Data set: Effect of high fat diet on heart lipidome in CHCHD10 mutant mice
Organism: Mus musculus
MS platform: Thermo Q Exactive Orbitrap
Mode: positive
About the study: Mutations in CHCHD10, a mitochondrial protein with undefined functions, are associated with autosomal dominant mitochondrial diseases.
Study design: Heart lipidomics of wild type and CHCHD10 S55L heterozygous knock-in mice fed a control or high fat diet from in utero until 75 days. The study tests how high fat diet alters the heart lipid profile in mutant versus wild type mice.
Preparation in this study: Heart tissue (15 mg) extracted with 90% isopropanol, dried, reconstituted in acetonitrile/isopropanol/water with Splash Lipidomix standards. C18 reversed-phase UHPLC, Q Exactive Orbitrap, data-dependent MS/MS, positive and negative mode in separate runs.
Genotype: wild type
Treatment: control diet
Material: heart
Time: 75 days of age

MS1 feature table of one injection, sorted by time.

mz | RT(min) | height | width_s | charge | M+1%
742.5740 | 19.22 | 9.0e5 | 8 | - | -
523.6005 | 19.22 | 7.3e5 | 8 | - | -
768.5837 | 19.24 | 2.3e6 | 12 | - | -
827.6644 | 19.24 | 9.7e5 | 7 | - | -
814.5100 | 19.26 | 3.8e6 | 12 | 1 | 47
868.6024 | 19.26 | 1.1e6 | 12 | 1 | 47
611.5386 | 19.26 | 1.1e6 | 8 | - | -
285.2420 | 19.26 | 5.3e5 | 9 | - | -
888.6471 | 19.28 | 4.8e6 | 10 | 1 | 54
531.4073 | 19.28 | 2.7e6 | 35 | 1 | 33
591.4981 | 19.28 | 1.5e6 | 10 | 1 | 36
793.6196 | 19.28 | 9.7e5 | 6 | - | -
311.2576 | 19.28 | 7.2e5 | 10 | - | -
684.5558 | 19.29 | 5.0e6 | 9 | 1 | 53
790.5308 | 19.29 | 1.6e6 | 15 | - | -
832.5834 | 19.29 | 1.5e6 | 21 | - | -
848.6514 | 19.29 | 1.3e6 | 12 | 1 | 49
613.4800 | 19.29 | 1.1e6 | 7 | 1 | 61
859.6008 | 19.29 | 6.3e5 | 10 | - | -
551.6311 | 19.29 | 5.2e5 | 20 | - | -
771.6078 | 19.31 | 5.4e6 | 10 | - | -
586.5218 | 19.33 | 2.9e6 | 10 | 1 | 37
876.5872 | 19.33 | 2.3e6 | 7 | 1 | 64
792.5830 | 19.33 | 9.9e5 | 12 | - | -
628.5383 | 19.33 | 2.9e5 | 15 | - | -
573.4881 | 19.35 | 1.7e6 | 13 | 1 | 49
805.6259 | 19.35 | 1.4e6 | 10 | - | -
610.5303 | 19.35 | 1.2e6 | 12 | - | -
608.4994 | 19.35 | 3.5e5 | 9 | - | -
709.5592 | 19.37 | 8.3e5 | 12 | - | -
805.5926 | 19.37 | 8.0e5 | 6 | - | -
1178.7624 | 19.37 | 6.3e5 | 8 | - | -
890.6610 | 19.39 | 1.3e6 | 10 | - | -
946.7716 | 19.39 | 3.3e5 | 9 | - | -
832.5223 | 19.41 | 4.7e6 | 10 | 1 | 47
895.6902 | 19.41 | 2.9e6 | 8 | 1 | 80
764.5590 | 19.41 | 2.9e6 | 5 | - | -
804.6256 | 19.41 | 2.7e6 | 10 | - | -
881.6749 | 19.41 | 1.1e6 | 9 | - | -
632.5243 | 19.41 | 1.0e6 | 16 | - | -
808.6213 | 19.41 | 9.9e5 | 15 | - | -
914.6595 | 19.41 | 9.2e5 | 8 | - | -
782.6470 | 19.41 | 6.6e5 | 9 | - | -
767.6155 | 19.43 | 1.6e6 | 9 | - | -
882.6741 | 19.43 | 1.1e6 | 9 | - | -
629.5487 | 19.43 | 1.1e6 | 8 | - | -
690.5769 | 19.43 | 5.4e5 | 10 | - | -
758.6049 | 19.45 | 2.0e6 | 8 | - | -
708.5561 | 19.45 | 1.6e6 | 13 | - | -
524.5763 | 19.45 | 1.0e6 | 9 | - | -
846.6345 | 19.45 | 7.6e5 | 6 | 1 | 73
891.6661 | 19.45 | 5.3e5 | 6 | - | -
706.5392 | 19.45 | 4.1e5 | 5 | - | -
867.6527 | 19.47 | 1.1e6 | 12 | - | -
391.2834 | 19.47 | 8.9e5 | 13 | - | -
897.6917 | 19.47 | 4.0e5 | 5 | - | -
732.5528 | 19.49 | 2.6e6 | 10 | - | -
858.5986 | 19.49 | 1.3e6 | 6 | - | -
876.6417 | 19.49 | 8.6e5 | 8 | - | -
808.6650 | 19.49 | 7.8e5 | 14 | - | -
639.4961 | 19.51 | 2.8e6 | 7 | 1 | 33
337.2730 | 19.51 | 2.1e6 | 14 | 1 | 24
655.4690 | 19.51 | 1.6e6 | 5 | - | -
676.5257 | 19.53 | 3.9e6 | 9 | 1 | 40
685.4361 | 19.53 | 1.2e6 | 7 | - | -
848.2719 | 19.53 | 1.1e6 | 6 | 1 | 73
736.5438 | 19.54 | 6.3e6 | 8 | 1 | 39
617.5127 | 19.54 | 4.2e6 | 8 | 1 | 54
960.7691 | 19.54 | 4.0e6 | 8 | 1 | 74
708.5112 | 19.54 | 3.6e6 | 7 | 1 | 34
800.5549 | 19.54 | 3.0e6 | 15 | 1 | 51
600.5069 | 19.54 | 2.4e6 | 9 | - | -
707.4882 | 19.54 | 1.5e6 | 6 | - | -
853.6802 | 19.54 | 1.5e6 | 9 | - | -
738.5832 | 19.54 | 1.2e6 | 6 | - | -
733.5591 | 19.54 | 1.1e6 | 9 | - | -
721.5051 | 19.54 | 1.0e6 | 5 | - | -
723.5097 | 19.56 | 4.7e6 | 9 | 1 | 57
918.6848 | 19.56 | 1.6e6 | 3 | - | -
484.2817 | 19.56 | 1.1e6 | 7 | - | -
561.5247 | 19.56 | 1.0e6 | 7 | - | -
361.2731 | 19.56 | 5.5e5 | 8 | - | -
611.5403 | 19.58 | 3.3e6 | 10 | 1 | 44
607.3907 | 19.58 | 2.6e6 | 9 | 1 | 24
1169.7356 | 19.58 | 2.2e6 | 10 | - | -
550.6274 | 19.58 | 1.3e6 | 14 | - | -
599.5033 | 19.60 | 5.4e6 | 10 | - | -
490.4248 | 19.60 | 3.3e6 | 10 | - | -
473.3982 | 19.62 | 3.0e6 | 11 | 1 | 45
788.7562 | 19.62 | 2.3e6 | 16 | - | -
827.6358 | 19.64 | 1.9e6 | 15 | - | -
605.5501 | 19.64 | 1.5e6 | 14 | - | -
491.4287 | 19.66 | 6.4e5 | 16 | - | -
889.7318 | 19.68 | 1.6e6 | 9 | - | -
793.6317 | 19.70 | 2.4e6 | 15 | - | -
800.1042 | 19.70 | 2.1e6 | 15 | - | -
1193.9175 | 19.72 | 1.2e6 | 10 | - | -
748.5814 | 19.72 | 8.6e5 | 7 | - | -
826.5712 | 19.74 | 6.2e6 | 29 | - | -
844.6061 | 19.74 | 3.5e6 | 14 | 1 | 44
705.5610 | 19.74 | 2.6e6 | 9 | - | -
536.6122 | 19.76 | 5.3e6 | 12 | - | -
537.6151 | 19.76 | 3.0e6 | 9 | - | -
890.6612 | 19.76 | 2.0e6 | 10 | 1 | 48
540.5338 | 19.76 | 9.0e5 | 6 | - | -
655.5642 | 19.77 | 2.0e6 | 8 | 1 | 52
943.7183 | 19.77 | 9.5e5 | 7 | - | -
724.5262 | 19.77 | 7.3e5 | 6 | - | -
820.5831 | 19.79 | 6.3e6 | 10 | 1 | 52
827.5738 | 19.79 | 2.9e6 | 29 | 1 | 39
790.5771 | 19.81 | 4.8e6 | 7 | 1 | 59
781.5912 | 19.81 | 3.1e6 | 9 | - | -
670.1868 | 19.81 | 9.5e5 | 8 | - | -
773.6240 | 19.81 | 9.3e5 | 3 | - | -
836.5443 | 19.81 | 6.8e5 | 12 | - | -
834.5387 | 19.81 | 5.4e5 | 10 | - | -
532.4392 | 19.83 | 5.0e6 | 10 | 1 | 32
818.5614 | 19.83 | 3.8e6 | 10 | 1 | 58
872.6506 | 19.83 | 2.3e6 | 9 | 1 | 58
734.6045 | 19.83 | 2.1e6 | 9 | 1 | 50
868.6045 | 19.83 | 1.3e6 | 13 | 1 | 61
732.6097 | 19.83 | 5.2e5 | 21 | - | -
801.6187 | 19.83 | 5.0e5 | 21 | - | -
812.5499 | 19.83 | 3.8e5 | 10 | - | -
798.6354 | 19.85 | 5.4e6 | 10 | 1 | 57
750.5403 | 19.85 | 3.1e6 | 9 | 1 | 45
313.2732 | 19.85 | 1.8e6 | 9 | 1 | 16
718.5729 | 19.85 | 1.2e6 | 12 | - | -
849.6247 | 19.85 | 9.1e5 | 5 | - | -
870.6170 | 19.85 | 8.3e5 | 12 | - | -
902.6604 | 19.85 | 6.2e5 | 9 | 1 | 64
587.5393 | 19.85 | 5.3e5 | 7 | - | -
609.5276 | 19.85 | 4.5e5 | 10 | - | -
748.5243 | 19.85 | 4.0e5 | 20 | - | -
833.6501 | 19.87 | 5.3e6 | 14 | 1 | 56
916.7444 | 19.87 | 3.9e6 | 8 | 1 | 63
823.6049 | 19.87 | 1.9e6 | 23 | - | -
641.5136 | 19.87 | 1.9e6 | 8 | 1 | 62
785.5915 | 19.87 | 1.5e6 | 25 | - | -
735.5718 | 19.87 | 1.4e6 | 26 | - | -
552.5347 | 19.87 | 1.1e6 | 8 | - | -
643.5279 | 19.87 | 7.4e5 | 8 | - | -
535.5275 | 19.87 | 6.8e5 | 7 | - | -
385.2732 | 19.87 | 6.3e5 | 9 | - | -
560.4709 | 19.87 | 4.3e5 | 8 | - | -
299.3053 | 19.87 | 2.7e5 | 7 | - | -
1074.0624 | 19.89 | 5.8e6 | 6 | 1 | 66
663.4952 | 19.89 | 5.4e6 | 9 | 1 | 43
582.5940 | 19.89 | 3.3e6 | 8 | 1 | 37
575.4906 | 19.89 | 2.8e6 | 8 | 1 | 31
282.2787 | 19.89 | 1.8e6 | 10 | 1 | 27
596.6100 | 19.89 | 1.8e6 | 9 | 1 | 54
1096.0439 | 19.89 | 1.7e6 | 8 | 1 | 89
667.5292 | 19.89 | 1.7e6 | 10 | 1 | 56
339.2889 | 19.89 | 1.7e6 | 10 | 1 | 24
852.5855 | 19.89 | 1.3e6 | 12 | 1 | 66
534.5243 | 19.89 | 1.1e6 | 9 | - | -
826.6607 | 19.89 | 8.3e5 | 10 | - | -
281.2945 | 19.89 | 6.4e5 | 8 | - | -
632.6335 | 19.89 | 3.8e5 | 5 | - | -
574.5164 | 19.89 | 3.7e5 | 6 | - | -
846.6351 | 19.91 | 3.8e6 | 9 | 1 | 49
610.6241 | 19.91 | 3.6e6 | 9 | 1 | 40
679.4694 | 19.91 | 2.4e6 | 9 | - | -
581.5723 | 19.91 | 2.3e6 | 9 | 1 | 30
595.5882 | 19.91 | 1.8e6 | 9 | 1 | 39
816.5543 | 19.91 | 1.2e6 | 14 | 1 | 49
692.6406 | 19.91 | 5.7e5 | 9 | - | -
778.6211 | 19.91 | 5.6e5 | 7 | - | -
892.6068 | 19.91 | 4.8e5 | 8 | - | -
866.5854 | 19.91 | 4.4e5 | 9 | - | -
748.6121 | 19.91 | 3.8e5 | 13 | - | -
878.5853 | 19.91 | 3.4e5 | 14 | - | -
553.3689 | 19.91 | 3.0e5 | 6 | - | -
705.4850 | 19.93 | 3.5e6 | 10 | 1 | 58
876.6445 | 19.93 | 1.2e6 | 7 | 1 | 55
598.5035 | 19.93 | 1.2e6 | 12 | - | -
736.5817 | 19.93 | 6.4e5 | 10 | 1 | 64
819.5987 | 19.93 | 4.5e5 | 9 | - | -
974.7508 | 19.93 | 4.5e5 | 8 | - | -
794.6857 | 19.93 | 3.3e5 | 8 | - | -
804.5885 | 19.95 | 3.5e6 | 12 | 1 | 51
798.5392 | 19.95 | 1.4e6 | 22 | - | -
584.5610 | 19.95 | 1.1e6 | 9 | 1 | 48
713.5902 | 19.95 | 5.3e5 | 8 | - | -
536.1651 | 19.95 | 4.2e5 | 17 | - | -
666.5122 | 19.95 | 4.0e5 | 8 | - | -
614.4827 | 19.95 | 2.5e5 | 9 | - | -
844.6432 | 19.97 | 3.4e6 | 13 | 1 | 62
852.6458 | 19.97 | 3.1e6 | 13 | 1 | 58
832.5831 | 19.97 | 1.1e6 | 24 | - | -
849.5974 | 19.97 | 7.8e5 | 9 | - | -
827.6199 | 19.97 | 7.5e5 | 10 | - | -
775.5449 | 19.97 | 5.3e5 | 24 | - | -
724.5632 | 19.97 | 4.2e5 | 8 | - | -
491.4285 | 19.97 | 3.3e5 | 15 | - | -
726.6026 | 19.97 | 2.8e5 | 5 | - | -
808.5830 | 19.99 | 4.8e6 | 10 | 1 | 46
818.6408 | 19.99 | 1.3e6 | 22 | 1 | 48
704.5942 | 19.99 | 1.0e6 | 9 | 1 | 54
895.5740 | 19.99 | 9.1e5 | 14 | 1 | 57
860.6127 | 19.99 | 7.7e5 | 24 | - | -
837.6793 | 19.99 | 6.6e5 | 15 | 1 | 55
997.6813 | 19.99 | 3.0e5 | 12 | - | -
685.4351 | 19.99 | 3.0e5 | 6 | - | -
578.5506 | 20.01 | 9.8e5 | 10 | 1 | 44
560.5399 | 20.01 | 9.7e5 | 9 | 1 | 35
822.5394 | 20.01 | 8.3e5 | 9 | 1 | 60
896.6470 | 20.01 | 7.8e5 | 11 | 1 | 53
622.5397 | 20.01 | 6.5e5 | 9 | 1 | 45
799.5435 | 20.01 | 6.4e5 | 22 | - | -
830.5659 | 20.01 | 6.4e5 | 8 | - | -
745.6207 | 20.01 | 6.2e5 | 27 | - | -
1050.8366 | 20.01 | 5.9e5 | 7 | - | -
858.5966 | 20.01 | 5.7e5 | 16 | 1 | 55
715.5272 | 20.01 | 4.7e5 | 10 | - | -
797.6229 | 20.01 | 4.3e5 | 16 | - | -
736.5429 | 20.01 | 3.8e5 | 27 | - | -
856.5819 | 20.01 | 3.7e5 | 12 | - | -
764.5198 | 20.01 | 3.1e5 | 20 | - | -
749.5313 | 20.01 | 2.7e5 | 10 | - | -
741.3899 | 20.01 | 2.5e5 | 8 | - | -
794.6105 | 20.03 | 1.8e6 | 15 | - | -
816.5246 | 20.03 | 1.2e6 | 7 | 1 | 47
1155.8008 | 20.03 | 1.1e6 | 8 | 1 | 79
780.6284 | 20.03 | 7.3e5 | 36 | - | -
771.6352 | 20.03 | 5.8e5 | 22 | - | -
730.6098 | 20.03 | 5.4e5 | 12 | - | -
1178.7832 | 20.03 | 2.9e5 | 6 | - | -
710.5698 | 20.04 | 2.0e6 | 16 | 1 | 52
742.5356 | 20.04 | 1.9e6 | 9 | 1 | 46
731.5759 | 20.04 | 1.4e6 | 9 | 1 | 33
890.6620 | 20.04 | 1.1e6 | 11 | - | -
540.5330 | 20.04 | 7.2e5 | 11 | 1 | 46
771.6368 | 20.04 | 5.9e5 | 15 | - | -
579.5338 | 20.04 | 4.7e5 | 11 | 1 | 42
731.4998 | 20.04 | 3.6e5 | 9 | - | -
898.7279 | 20.04 | 2.7e5 | 5 | - | -
772.5846 | 20.06 | 5.8e6 | 22 | 1 | 49
670.5610 | 20.06 | 7.3e5 | 16 | - | -
833.6047 | 20.06 | 5.9e5 | 13 | - | -
831.5684 | 20.06 | 3.9e5 | 9 | - | -
869.6747 | 20.06 | 3.8e5 | 11 | - | -
856.6779 | 20.06 | 3.6e5 | 7 | 1 | 71
806.5087 | 20.06 | 3.4e5 | 8 | - | -
717.5900 | 20.06 | 3.0e5 | 8 | - | -
383.3304 | 20.06 | 2.9e5 | 14 | - | -
758.5082 | 20.06 | 2.9e5 | 6 | - | -
828.6481 | 20.08 | 4.3e6 | 14 | 1 | 57
605.5505 | 20.08 | 3.8e6 | 9 | 1 | 45
822.5992 | 20.08 | 2.8e6 | 11 | - | -
793.6129 | 20.08 | 2.7e6 | 12 | - | -
847.6889 | 20.08 | 7.3e5 | 11 | - | -
757.6245 | 20.08 | 5.1e5 | 12 | - | -
855.6575 | 20.08 | 4.0e5 | 8 | - | -
912.7428 | 20.08 | 2.7e5 | 7 | - | -
784.5247 | 20.10 | 2.6e6 | 9 | 1 | 44
369.3511 | 20.10 | 3.6e5 | 11 | - | -
830.5194 | 20.10 | 2.7e5 | 8 | - | -
388.3416 | 20.12 | 7.7e5 | 166 | - | -
1134.7869 | 20.12 | 5.4e5 | 7 | 1 | 77
1156.7674 | 20.12 | 4.4e5 | 7 | 1 | 66
723.5109 | 20.12 | 3.7e5 | 16 | - | -
904.7444 | 20.12 | 3.2e5 | 6 | - | -
846.6685 | 20.12 | 2.9e5 | 7 | - | -
624.5193 | 20.14 | 1.5e6 | 18 | - | -
870.6294 | 20.14 | 6.8e5 | 15 | 1 | 61
819.5681 | 20.14 | 5.2e5 | 9 | - | -
932.7026 | 20.14 | 4.6e5 | 8 | - | -
954.6847 | 20.14 | 4.2e5 | 7 | - | -
886.6275 | 20.14 | 3.6e5 | 9 | 1 | 63
694.5613 | 20.14 | 3.2e5 | 14 | - | -
700.6080 | 20.14 | 3.0e5 | 6 | - | -
737.0581 | 20.14 | 2.9e5 | 15 | - | -
790.5342 | 20.16 | 1.9e6 | 16 | 1 | 43
853.6784 | 20.16 | 1.7e6 | 9 | 1 | 58
707.5013 | 20.16 | 1.6e6 | 16 | 1 | 55
767.5785 | 20.16 | 1.4e6 | 11 | 1 | 49
799.6049 | 20.16 | 8.0e5 | 20 | - | -
716.5578 | 20.16 | 7.7e5 | 11 | 1 | 48
878.6612 | 20.16 | 6.6e5 | 13 | 1 | 56
841.5852 | 20.16 | 4.0e5 | 9 | - | -
814.5401 | 20.16 | 3.9e5 | 9 | - | -
630.5488 | 20.16 | 3.8e5 | 6 | - | -
671.5640 | 20.16 | 3.2e5 | 19 | - | -
1181.7761 | 20.16 | 3.1e5 | 7 | - | -
1180.7763 | 20.16 | 2.6e5 | 18 | - | -
824.6121 | 20.18 | 4.3e6 | 11 | 1 | 56
821.6496 | 20.18 | 4.2e6 | 8 | - | -
783.6320 | 20.18 | 1.6e6 | 9 | 1 | 47
662.9481 | 20.18 | 4.6e5 | 24 | - | -
716.5298 | 20.18 | 2.6e5 | 16 | - | -
563.4643 | 20.20 | 3.5e6 | 9 | 1 | 45
863.6319 | 20.20 | 1.4e6 | 12 | - | -
614.5536 | 20.20 | 1.3e6 | 11 | 1 | 45
700.5671 | 20.20 | 6.5e5 | 18 | 1 | 38
337.2733 | 20.20 | 5.5e5 | 18 | 1 | 17
1108.7710 | 20.20 | 5.1e5 | 9 | 1 | 54
827.6611 | 20.20 | 4.4e5 | 12 | - | -
1130.7523 | 20.20 | 4.4e5 | 8 | - | -
669.1777 | 20.20 | 2.8e5 | 5 | - | -
733.5586 | 20.20 | 2.6e5 | 19 | - | -
805.6759 | 20.22 | 3.3e6 | 12 | 1 | 47
655.4693 | 20.22 | 3.2e6 | 7 | 1 | 45
617.5136 | 20.22 | 3.2e6 | 8 | 1 | 40
558.5089 | 20.22 | 2.8e6 | 11 | - | -
872.7167 | 20.22 | 2.4e6 | 9 | 1 | 52
523.4717 | 20.22 | 2.0e6 | 9 | 1 | 40
579.4381 | 20.22 | 1.1e6 | 8 | 1 | 26
751.5627 | 20.22 | 9.7e5 | 44 | - | -
835.6635 | 20.22 | 9.0e5 | 8 | 1 | 38
532.4109 | 20.22 | 8.5e5 | 49 | - | -
715.6747 | 20.22 | 5.6e5 | 8 | 1 | 51
1129.9542 | 20.22 | 4.8e5 | 6 | - | -
600.5074 | 20.22 | 4.6e5 | 9 | - | -
755.6200 | 20.22 | 3.7e5 | 18 | - | -
560.5171 | 20.22 | 3.5e5 | 8 | - | -
652.5393 | 20.22 | 3.2e5 | 11 | - | -
878.5982 | 20.22 | 3.0e5 | 5 | 1 | 85
287.2365 | 20.22 | 2.7e5 | 8 | - | -
362.2765 | 20.22 | 2.5e5 | 5 | - | -
892.6049 | 20.22 | 2.5e5 | 11 | - | -
813.6823 | 20.24 | 6.4e6 | 12 | 1 | 50
681.4845 | 20.24 | 4.6e6 | 12 | 1 | 40
852.6435 | 20.24 | 1.2e6 | 8 | - | -
738.6235 | 20.24 | 9.4e5 | 8 | 1 | 42
888.6449 | 20.24 | 8.0e5 | 9 | 1 | 66
1130.9593 | 20.24 | 5.7e5 | 6 | - | -
708.5771 | 20.24 | 3.7e5 | 15 | - | -
643.5289 | 20.26 | 4.0e6 | 9 | 1 | 50
756.6332 | 20.26 | 2.9e6 | 9 | 1 | 52
822.6399 | 20.26 | 2.8e6 | 11 | 1 | 57
1155.9705 | 20.26 | 1.5e6 | 6 | 1 | 60
1006.8124 | 20.26 | 6.6e5 | 9 | 1 | 52
696.5754 | 20.26 | 6.4e5 | 12 | 1 | 53
576.5711 | 20.26 | 2.9e5 | 9 | - | -
605.4538 | 20.28 | 5.7e6 | 11 | 1 | 41
829.6812 | 20.28 | 3.8e6 | 11 | 1 | 63
1189.7646 | 20.28 | 3.3e6 | 12 | 1 | 68
285.2419 | 20.28 | 2.1e6 | 9 | 1 | 17
567.4976 | 20.28 | 1.9e6 | 9 | 1 | 43
794.6415 | 20.28 | 1.2e6 | 13 | - | -
625.5209 | 20.28 | 9.5e5 | 22 | 1 | 33
361.2732 | 20.28 | 6.5e5 | 11 | - | -
880.6121 | 20.28 | 5.4e5 | 7 | - | -
338.3412 | 20.28 | 4.2e5 | 39 | - | -
809.6704 | 20.28 | 4.1e5 | 9 | - | -
691.5261 | 20.30 | 3.6e6 | 18 | 1 | 48
825.6855 | 20.30 | 2.4e6 | 11 | 1 | 56
852.5863 | 20.30 | 2.0e6 | 8 | 1 | 50
1171.7527 | 20.30 | 1.3e6 | 8 | 1 | 62
669.5442 | 20.30 | 1.3e6 | 16 | 1 | 39
808.6664 | 20.30 | 4.9e5 | 13 | - | -
387.2889 | 20.30 | 3.9e5 | 7 | - | -
726.6234 | 20.30 | 3.8e5 | 11 | - | -
697.3646 | 20.32 | 1.5e6 | 11 | 1 | 46
922.2892 | 20.32 | 6.5e5 | 8 | 1 | 94
871.6257 | 20.32 | 3.1e5 | 7 | - | -
563.5505 | 20.32 | 2.6e5 | 9 | - | -
736.5865 | 20.34 | 1.5e6 | 12 | 1 | 52
741.5422 | 20.34 | 4.5e5 | 12 | - | -
1121.9967 | 20.34 | 2.8e5 | 12 | - | -
392.2877 | 20.34 | 2.8e5 | 4 | - | -
854.6605 | 20.36 | 7.6e5 | 9 | - | -
1181.9861 | 20.36 | 7.2e5 | 9 | 1 | 112
722.5923 | 20.36 | 6.0e5 | 20 | 1 | 57
664.5729 | 20.36 | 4.4e5 | 7 | - | -
916.6780 | 20.38 | 3.7e6 | 11 | 1 | 56
803.6640 | 20.38 | 1.5e6 | 7 | - | -
876.6836 | 20.38 | 1.3e6 | 11 | 1 | 49
905.7098 | 20.38 | 6.3e5 | 8 | 1 | 43
742.5745 | 20.38 | 3.7e5 | 9 | - | -
842.5442 | 20.40 | 1.8e6 | 7 | 1 | 49
848.5531 | 20.40 | 1.3e6 | 13 | 1 | 62
570.5275 | 20.40 | 8.4e5 | 9 | 1 | 46
818.5428 | 20.40 | 8.3e5 | 7 | 1 | 41
893.6798 | 20.40 | 6.3e5 | 12 | - | -
881.7111 | 20.40 | 3.6e5 | 6 | - | -
612.5912 | 20.40 | 3.6e5 | 13 | - | -
872.6505 | 20.40 | 3.0e5 | 11 | - | -
769.5904 | 20.40 | 2.8e5 | 19 | - | -
782.6495 | 20.40 | 2.7e5 | 11 | - | -
770.6029 | 20.42 | 2.3e6 | 9 | 1 | 38
855.6635 | 20.42 | 4.1e5 | 13 | - | -
389.3449 | 20.42 | 2.9e5 | 11 | - | -
949.7883 | 20.42 | 2.5e5 | 18 | - | -
1155.0223 | 20.44 | 4.3e5 | 5 | 1 | 96
524.5397 | 20.44 | 2.5e5 | 7 | - | -
604.5063 | 20.45 | 3.0e6 | 9 | 1 | 43
676.5501 | 20.45 | 1.4e6 | 13 | 1 | 41
610.5890 | 20.45 | 1.1e6 | 11 | 1 | 62
806.6496 | 20.45 | 6.0e5 | 8 | - | -
846.6331 | 20.45 | 4.7e5 | 8 | - | -
264.2681 | 20.45 | 4.5e5 | 7 | - | -
672.5553 | 20.45 | 4.3e5 | 9 | 1 | 68
944.7546 | 20.45 | 3.6e5 | 36 | - | -
698.5694 | 20.45 | 2.8e5 | 5 | - | -
1181.0386 | 20.47 | 6.1e6 | 8 | 1 | 88
1154.0749 | 20.47 | 3.5e6 | 8 | 1 | 76
890.6625 | 20.47 | 2.7e6 | 9 | 1 | 61
